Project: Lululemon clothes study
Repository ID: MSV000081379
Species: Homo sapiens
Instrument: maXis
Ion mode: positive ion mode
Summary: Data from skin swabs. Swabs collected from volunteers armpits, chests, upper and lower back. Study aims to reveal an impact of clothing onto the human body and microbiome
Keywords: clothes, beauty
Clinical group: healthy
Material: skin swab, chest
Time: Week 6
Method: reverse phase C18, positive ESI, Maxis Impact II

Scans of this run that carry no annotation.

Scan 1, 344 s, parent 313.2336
105.034	12
123.116	15
129.008	13
149.059	23
157.079	11
159.102	12
220.215	7
232.152	8
243.223	12
250.097	6
267.191	9
268.247	8
276.202	11
277.132	14
285.062	7
294.203	9
297.185	7
299.218	9
311.252	9
313.233	100

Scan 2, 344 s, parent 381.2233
95.087	18
170.061	12
239.168	17
246.120	16
251.163	14
253.203	13
257.144	14
265.148	16
269.073	14
287.191	15
289.094	14
289.159	17
304.922	15
316.184	15
335.175	15
357.212	12
360.048	20
361.190	18
370.204	12
379.223	28
379.271	13
381.222	100

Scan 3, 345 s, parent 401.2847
123.081	11
135.113	13
165.076	14
170.077	9
199.136	11
215.167	13
225.016	9
233.033	11
242.993	10
245.052	12
251.971	14
273.096	12
273.135	10
284.128	13
287.998	12
335.073	10
341.133	11
382.193	11
385.283	11
391.212	15
391.701	12
401.287	100

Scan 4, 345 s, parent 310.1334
96.092	48
115.117	50
133.088	47
142.941	42
193.124	100
194.127	87
211.111	55
223.132	33
233.179	33
243.972	40
247.027	42
271.053	37
278.128	52
279.155	33
291.197	37
292.197	35
293.209	45
294.216	35
299.190	40
302.205	62
308.189	42
310.136	55

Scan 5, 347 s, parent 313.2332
95.083	16
123.119	13
125.095	12
147.114	16
149.058	24
189.128	15
191.103	20
197.191	14
209.047	12
237.220	11
243.127	11
246.104	17
247.202	16
259.189	14
292.708	19
293.203	17
294.175	12
294.237	13
297.158	19
297.226	16
311.126	17
313.235	100

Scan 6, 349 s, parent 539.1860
206.899	12
227.184	12
232.088	13
236.107	11
245.140	17
246.145	14
263.070	11
289.094	14
306.196	13
314.662	11
357.185	12
366.100	15
388.103	19
415.231	14
419.315	13
426.951	11
453.214	13
477.253	12
536.318	14
537.337	33
537.503	13
539.191	100

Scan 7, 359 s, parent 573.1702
81.071	8
107.081	7
227.134	8
245.056	7
267.169	7
278.198	7
294.206	8
318.198	7
340.788	10
344.415	8
365.134	16
365.693	8
366.158	7
379.211	7
411.236	7
426.721	7
464.188	7
520.469	9
544.260	9
545.292	10
553.334	8
573.173	100

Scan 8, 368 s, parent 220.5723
84.961	16
105.035	65
105.077	20
160.990	24
163.073	19
167.021	11
173.058	15
178.999	18
197.009	100
200.202	21
202.996	17
205.038	11
209.065	28
212.029	16
215.020	67
216.027	11
217.017	13

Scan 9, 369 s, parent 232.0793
83.023	22
105.004	18
105.032	100
106.037	13
110.069	13
137.072	11
147.119	22
160.962	16
160.992	14
165.990	14
179.005	29
191.053	28
196.146	21
196.914	17
197.017	22
208.038	22
209.067	28
214.928	14
215.025	55
216.021	5
218.071	22

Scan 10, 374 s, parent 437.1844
133.095	27
193.115	20
194.115	24
223.138	28
240.982	30
251.235	24
263.057	24
280.041	20
314.210	22
337.143	25
349.169	21
365.145	25
371.155	27
377.736	30
399.125	27
417.160	21
419.180	43
420.176	34
421.342	24
435.268	31
435.312	23
437.189	100

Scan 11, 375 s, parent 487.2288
89.059	14
91.053	19
95.073	14
106.053	15
163.114	15
167.108	13
195.132	14
231.146	19
242.090	17
253.136	14
298.230	16
300.169	13
357.166	14
361.167	19
367.281	24
374.940	22
383.292	14
435.798	14
449.326	16
472.332	22
485.358	15
487.232	100

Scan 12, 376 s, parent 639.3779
89.060	16
121.066	20
133.072	16
144.067	21
195.118	16
199.125	17
231.101	18
266.167	17
287.178	16
363.157	19
365.135	19
365.198	21
391.193	25
407.203	18
435.283	21
437.201	28
455.222	17
636.379	19
636.923	26
637.366	22
637.413	28
639.383	100

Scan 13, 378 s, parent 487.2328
132.091	16
155.079	22
167.067	16
169.179	16
195.110	17
197.017	15
207.094	15
227.178	15
248.205	23
273.224	20
284.152	17
297.247	18
302.087	21
390.204	16
407.267	15
407.342	27
408.321	19
453.275	17
476.288	16
485.311	16
485.345	21
487.227	100

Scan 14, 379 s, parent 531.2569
149.045	13
159.108	11
183.081	12
218.145	12
251.087	11
287.208	11
289.186	10
302.149	11
343.244	11
363.210	12
364.186	12
371.228	11
413.237	15
471.316	13
475.046	11
477.684	18
487.167	13
499.508	15
502.043	14
529.240	13
529.319	34
531.256	100

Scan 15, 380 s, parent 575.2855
85.101	11
105.071	11
140.991	13
149.065	12
223.171	15
261.098	12
291.106	11
301.167	14
307.263	13
311.255	13
353.851	14
366.146	12
373.210	15
379.174	12
385.998	11
410.198	11
455.335	25
495.327	22
496.424	12
528.029	14
573.339	38
575.283	100

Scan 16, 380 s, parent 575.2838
97.102	5
123.081	5
189.119	5
195.102	6
199.086	5
214.126	5
214.995	6
223.139	6
229.134	5
235.142	5
349.193	7
393.184	5
427.266	7
451.228	5
525.249	5
536.534	5
539.310	6
552.768	7
573.146	5
573.347	11
573.390	9
575.285	100

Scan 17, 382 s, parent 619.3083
109.066	7
165.088	6
184.942	6
249.150	6
290.977	7
307.145	8
308.158	6
309.109	7
327.137	8
359.176	10
363.256	9
381.964	6
397.183	6
419.252	9
429.247	10
499.355	15
500.365	8
537.341	6
539.350	7
617.289	6
617.367	7
619.308	100

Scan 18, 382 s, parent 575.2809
131.072	13
149.019	13
149.126	15
165.083	18
241.075	14
243.120	14
250.154	16
264.082	13
297.233	14
326.122	19
337.227	13
360.865	15
365.263	14
373.811	18
455.334	18
457.344	13
475.828	16
484.814	13
499.206	14
546.041	14
573.341	38
575.284	100

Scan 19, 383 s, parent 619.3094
133.086	7
169.128	6
223.127	7
240.133	7
249.182	7
268.982	6
277.060	7
279.242	6
287.012	8
293.210	6
323.230	6
343.698	6
389.253	6
424.125	6
431.258	6
499.359	28
501.368	7
600.034	6
616.394	6
617.367	13
617.408	10
619.308	100

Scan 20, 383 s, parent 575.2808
237.112	12
295.225	11
304.178	13
305.145	15
340.152	11
366.219	11
385.143	11
394.232	12
463.476	10
472.311	16
483.158	12
495.351	24
495.390	10
514.006	12
543.357	11
549.999	16
555.349	12
573.141	10
573.261	14
573.302	10
573.408	13
575.284	100

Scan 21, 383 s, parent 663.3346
185.135	7
223.142	10
269.194	7
287.161	7
337.102	8
348.154	9
352.220	8
360.211	7
385.217	7
437.188	7
455.345	8
501.223	7
543.389	22
550.312	7
559.507	7
583.414	7
626.616	7
659.320	7
660.646	8
661.395	16
661.448	8
663.338	100

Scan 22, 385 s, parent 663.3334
109.967	5
205.181	5
233.073	4
251.087	5
287.178	5
301.150	5
301.268	5
335.296	5
354.080	4
355.209	5
381.260	5
467.179	4
543.389	23
544.395	9
561.413	5
562.412	5
571.288	5
615.815	4
621.626	5
656.445	6
661.452	5
663.336	100

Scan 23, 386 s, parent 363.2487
95.077	13
122.995	12
159.012	7
163.076	12
177.050	13
221.129	16
223.129	12
236.129	8
243.092	19
259.198	13
263.076	9
278.121	7
292.153	15
295.160	8
327.227	7
335.273	6
337.198	16
355.193	15
363.249	100

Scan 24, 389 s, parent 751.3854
109.064	6
175.113	6
177.119	7
193.065	8
199.117	6
237.119	7
290.132	6
321.150	6
419.149	7
432.057	7
451.203	7
483.089	6
487.313	6
494.944	7
539.282	6
631.440	17
632.432	7
669.103	8
671.501	7
723.418	9
748.446	7
751.387	100

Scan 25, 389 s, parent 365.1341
185.013	13
259.080	16
301.171	28
307.106	19
321.171	17
362.740	22
363.222	25
363.248	100

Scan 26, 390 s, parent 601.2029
114.094	11
143.048	12
159.103	15
173.095	12
177.116	15
183.106	12
189.123	11
233.076	25
255.114	13
265.184	11
283.139	15
295.020	12
319.230	12
323.005	11
381.083	16
479.176	13
507.710	15
543.411	12
554.249	12
556.351	12
598.348	13
601.204	100

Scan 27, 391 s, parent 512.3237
123.137	15
161.136	18
165.089	15
183.138	15
198.985	18
248.143	20
262.118	19
265.145	14
303.169	19
357.194	18
365.971	14
394.133	19
397.267	15
409.332	16
430.321	23
441.271	16
446.856	14
477.280	27
501.277	20
510.325	15
510.788	15
512.329	100

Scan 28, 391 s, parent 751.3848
97.064	17
133.079	15
143.084	15
157.069	20
207.135	15
219.185	23
232.107	19
383.242	18
407.208	29
412.255	19
491.238	15
631.433	19
650.667	23
665.384	17
701.281	17
731.371	16
743.861	17
748.581	21
749.434	18
749.485	20
749.521	20
751.389	100

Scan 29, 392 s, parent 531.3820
101.058	22
117.100	14
184.215	19
229.188	17
270.178	14
271.142	14
305.152	21
373.230	15
382.805	19
388.248	18
397.282	15
403.272	14
411.309	15
417.804	16
421.268	14
462.071	16
491.370	18
507.992	19
510.009	19
529.304	25
529.361	33
531.386	100

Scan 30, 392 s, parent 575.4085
117.089	17
123.044	10
133.079	10
153.096	17
163.071	14
167.103	12
172.077	13
177.111	12
241.076	12
263.067	10
301.171	10
317.172	10
324.158	10
382.128	10
438.722	11
449.284	12
455.332	11
523.099	15
543.332	15
547.522	12
549.304	16
575.412	100

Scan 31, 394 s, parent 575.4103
154.995	10
197.101	10
244.096	8
281.125	13
327.004	7
336.189	7
338.113	9
338.974	10
347.159	8
352.235	9
367.733	7
372.219	7
396.187	8
407.275	9
438.038	7
453.286	7
461.759	8
472.354	7
572.350	8
572.441	8
573.404	14
575.413	100

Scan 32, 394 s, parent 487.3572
89.059	16
127.077	14
161.123	14
165.068	17
219.205	19
233.133	18
250.182	16
251.078	14
265.148	14
283.176	15
295.156	14
301.167	28
308.178	19
315.178	18
440.166	15
440.329	18
450.484	17
453.799	21
467.119	17
484.586	20
485.334	25
487.358	100

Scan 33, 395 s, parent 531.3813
107.969	10
109.066	9
116.983	8
129.092	9
133.092	10
177.008	9
177.124	8
201.093	9
229.119	9
259.096	9
289.172	9
305.211	10
309.176	10
388.719	12
404.483	11
473.281	9
483.049	11
499.357	12
504.716	12
511.331	11
529.348	9
531.384	100

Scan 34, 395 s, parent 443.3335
89.057	6
113.130	6
124.082	8
125.060	8
183.996	6
207.057	6
233.070	6
244.100	8
245.024	7
261.200	8
281.245	5
310.238	8
311.115	6
327.195	7
339.190	7
345.232	7
351.219	6
373.095	8
423.313	7
433.001	6
441.310	10
443.335	100

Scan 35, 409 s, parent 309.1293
101.058	13
109.102	15
123.083	9
201.221	3
218.864	12
219.878	8
245.883	8
275.154	7
289.888	10
307.152	11
307.218	10
307.259	18
309.131	100

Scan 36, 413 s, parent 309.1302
147.121	9
150.015	9
240.899	11
241.295	3
256.822	8
261.219	6
268.273	13
277.876	11
303.182	6
307.127	11
309.131	100

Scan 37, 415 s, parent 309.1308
124.988	8
151.144	9
173.008	7
173.158	11
240.896	9
266.885	5
293.214	13
294.086	7
298.911	11
305.224	5
307.176	7
307.216	9
307.263	4
309.131	100

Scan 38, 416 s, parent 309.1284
157.861	14
202.837	12
218.861	17
237.192	15
298.175	16
307.221	34
309.131	100

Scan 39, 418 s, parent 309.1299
149.062	13
169.185	8
177.074	9
191.163	11
211.094	10
239.088	8
250.917	12
267.231	7
276.017	4
283.179	11
285.116	8
286.898	13
303.109	3
303.188	17
306.165	7
307.149	9
307.225	21
309.132	100

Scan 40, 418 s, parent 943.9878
294.179	15
323.137	19
355.273	17
364.217	18
378.783	17
386.269	26
409.304	18
483.290	17
511.990	17
533.052	21
564.280	27
568.351	20
571.360	18
595.875	18
610.824	16
615.420	17
621.393	28
636.194	17
785.277	23
804.857	25
941.471	16
943.985	100

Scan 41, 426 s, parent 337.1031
153.160	16
161.005	12
229.031	16
275.269	21
313.265	8
332.875	6
333.235	12
334.039	14
335.099	12
335.266	12
337.106	100

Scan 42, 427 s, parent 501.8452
89.060	95
97.100	82
108.087	68
117.087	82
117.972	63
133.086	68
155.096	76
177.119	63
226.087	74
276.136	76
285.281	100
293.868	66
298.918	71
329.277	79
365.236	74
395.240	68
395.292	92
439.118	74
453.354	79
482.318	79
493.335	82
493.885	92

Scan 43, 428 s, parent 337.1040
121.105	12
146.812	22
183.060	12
276.871	12
287.843	20
298.141	8
318.898	12
319.030	8
329.884	25
330.199	19
335.055	18
335.208	10
335.270	18
337.100	100

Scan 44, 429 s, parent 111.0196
78.999	58
84.945	35
87.993	48
88.006	100
106.014	33

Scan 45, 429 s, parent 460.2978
89.072	22
99.119	20
101.022	16
133.084	13
151.065	18
181.082	17
216.038	14
310.802	13
327.202	19
329.305	18
351.697	21
386.355	15
408.184	22
413.281	15
428.298	16
444.249	15
449.313	15
457.293	16
457.808	16
458.179	16
458.359	15
460.296	100

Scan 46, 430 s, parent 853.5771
118.093	7
133.084	7
183.955	5
205.158	5
221.132	7
247.080	6
257.119	7
299.199	5
329.290	6
365.198	5
399.074	5
491.864	6
684.276	5
699.919	5
766.031	5
807.990	17
808.031	7
817.118	6
838.749	5
839.510	5
850.638	6
853.585	100

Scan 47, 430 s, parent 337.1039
115.110	22
193.107	18
200.865	20
256.978	14
279.108	18
329.172	12
333.849	4
335.248	13
337.103	100

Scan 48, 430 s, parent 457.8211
85.101	43
133.085	100
135.104	33
177.113	49
197.227	31
217.199	33
218.039	48
221.132	30
298.233	33
307.218	33
340.225	25
347.173	30
377.215	27
420.417	39
431.920	54
435.212	46
438.271	37
449.305	42
449.778	46
449.819	40
450.099	40
455.502	40

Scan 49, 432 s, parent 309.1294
161.042	12
161.093	11
179.072	6
189.013	8
195.132	9
201.860	10
219.869	11
223.097	6
251.135	11
258.856	5
264.273	2
289.138	7
293.182	8
307.225	9
309.129	100

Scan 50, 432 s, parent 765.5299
111.078	2
116.966	1
137.095	2
184.074	2
268.169	2
309.099	2
339.803	1
353.952	1
379.108	2
397.242	2
447.268	1
480.260	1
509.240	1
510.252	2
555.313	2
572.436	1
759.387	1
762.260	1
762.584	2
763.542	1
763.585	1
765.531	100

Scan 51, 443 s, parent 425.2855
286.193	6
288.022	6
317.197	7
348.329	13
363.807	4
411.725	6
422.965	4
423.170	10
423.232	10
423.269	5
423.334	7
423.756	2
425.286	100

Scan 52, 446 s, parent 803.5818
81.034	18
115.072	16
115.112	100
117.091	91
135.099	26
159.138	43
173.154	87
174.164	32
175.132	24
191.147	18
191.166	37
214.168	22
227.131	22
231.195	43
233.171	65
272.195	20
291.214	36
349.261	18
397.790	25
721.524	18
722.491	22
801.432	17

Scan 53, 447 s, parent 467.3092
89.059	21
121.105	24
125.073	29
168.008	23
241.159	37
267.208	30
276.159	28
284.813	34
316.963	21
317.172	20
325.277	31
347.218	25
348.942	21
369.917	25
377.199	22
399.181	20
429.783	21
433.154	31
447.201	19
456.825	28
464.789	32
467.306	100

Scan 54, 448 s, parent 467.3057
139.145	21
177.111	18
184.886	13
226.878	18
229.037	24
239.147	20
290.953	19
315.012	15
323.054	12
351.715	27
370.894	26
401.796	13
416.185	16
419.230	15
442.308	12
445.157	14
464.304	17
464.785	13
464.815	13
465.330	19
465.360	22
467.307	100

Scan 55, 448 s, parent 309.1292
97.060	15
97.103	17
203.155	12
220.866	14
222.909	10
259.853	7
265.251	9
276.006	12
292.167	10
307.151	14
307.263	13
309.131	100

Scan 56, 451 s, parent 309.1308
222.155	15
253.060	23
287.154	15
289.176	16
309.130	100

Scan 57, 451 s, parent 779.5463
159.112	3
160.099	3
169.021	3
300.283	5
318.926	4
347.983	4
399.182	4
436.739	4
446.174	5
450.450	5
467.054	3
547.345	5
558.278	4
686.747	3
693.996	8
717.446	5
736.004	4
758.570	3
775.602	5
776.514	5
776.595	4
779.551	100

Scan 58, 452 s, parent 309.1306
140.020	15
152.948	4
170.992	18
249.144	11
277.166	19
290.220	17
307.158	15
309.132	100

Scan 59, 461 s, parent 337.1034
296.047	17
296.335	16
302.132	16
319.289	16
335.215	13
337.105	100

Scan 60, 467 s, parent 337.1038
208.863	27
318.301	16
319.197	14
329.884	15
337.103	100

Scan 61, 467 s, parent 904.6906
115.113	43
173.150	15
261.052	18
291.218	15
298.103	11
407.287	12
485.244	16
529.160	11
544.390	12
545.255	20
554.806	15
587.533	18
622.067	18
703.248	18
724.209	11
766.599	15
806.026	15
814.598	13
864.576	12
888.661	13
901.908	18
904.690	100

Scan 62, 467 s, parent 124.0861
123.095	45
124.037	23
124.087	100

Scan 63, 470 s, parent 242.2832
211.042	12
242.285	100
